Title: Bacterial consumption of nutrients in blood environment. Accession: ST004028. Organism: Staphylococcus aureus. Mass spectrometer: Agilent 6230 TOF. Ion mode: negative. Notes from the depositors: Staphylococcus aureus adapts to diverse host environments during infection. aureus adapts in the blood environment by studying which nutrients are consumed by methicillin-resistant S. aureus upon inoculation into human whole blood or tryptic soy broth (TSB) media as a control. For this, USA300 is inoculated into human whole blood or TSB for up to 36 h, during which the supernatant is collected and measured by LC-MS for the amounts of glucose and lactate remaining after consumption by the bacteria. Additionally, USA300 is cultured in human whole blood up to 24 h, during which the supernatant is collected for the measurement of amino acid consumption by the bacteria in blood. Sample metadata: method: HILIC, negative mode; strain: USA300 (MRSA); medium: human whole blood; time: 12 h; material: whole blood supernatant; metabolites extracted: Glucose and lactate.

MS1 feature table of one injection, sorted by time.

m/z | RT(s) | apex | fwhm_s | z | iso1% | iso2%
522.835 | 952 | 6.7e3 | 51 | - | - | -
346.905 | 953 | 8.1e3 | 24 | - | - | -
486.861 | 953 | 6.4e3 | 49 | - | - | -
312.912 | 953 | 5.9e3 | 8 | - | - | -
240.936 | 954 | 8.6e3 | 15 | - | - | -
484.871 | 954 | 7.1e3 | 21 | - | - | -
338.901 | 955 | 7.1e3 | 22 | - | - | -
294.892 | 956 | 8.9e3 | 63 | - | - | -
352.912 | 956 | 6.5e3 | 10 | - | - | -
162.840 | 956 | 6.2e3 | 4 | - | - | -
1038.000 | 957 | 9.7e3 | 40 | - | - | -
262.929 | 957 | 9.2e3 | 8 | - | - | -
217.019 | 957 | 7.6e3 | 82 | - | - | -
248.038 | 957 | 6.2e3 | 46 | - | - | -
175.964 | 958 | 9.3e3 | 117 | - | - | -
456.863 | 958 | 6.9e3 | 35 | - | - | -
326.913 | 958 | 6.6e3 | 13 | - | - | -
216.939 | 959 | 1.1e4 | 57 | - | - | -
438.878 | 959 | 7.0e3 | 10 | - | - | -
360.901 | 959 | 5.9e3 | 17 | - | - | -
296.948 | 960 | 1.9e4 | 12 | - | - | -
444.882 | 960 | 6.3e3 | 11 | - | - | -
212.959 | 961 | 1.3e4 | 9 | - | - | -
400.897 | 961 | 6.8e3 | 12 | - | - | -
550.850 | 961 | 6.0e3 | 10 | - | - | -
240.933 | 962 | 8.0e3 | 15 | - | - | -
360.895 | 962 | 6.3e3 | 6 | - | - | -
508.850 | 962 | 6.0e3 | 16 | - | - | -
209.962 | 963 | 1.9e4 | 7 | - | - | -
258.922 | 963 | 9.5e3 | 88 | - | - | -
206.957 | 963 | 8.5e3 | 10 | - | - | -
362.930 | 964 | 9.0e3 | 7 | - | - | -
464.848 | 964 | 7.5e3 | 147 | - | - | -
234.917 | 965 | 7.8e3 | 60 | - | - | -
235.033 | 965 | 6.7e3 | 8 | - | - | -
326.907 | 965 | 6.0e3 | 15 | - | - | -
90.135 | 966 | 1.4e4 | 21 | - | - | -
211.962 | 966 | 1.1e4 | 31 | - | - | -
196.951 | 966 | 9.4e3 | 87 | - | - | -
252.941 | 967 | 7.0e3 | 29 | - | - | -
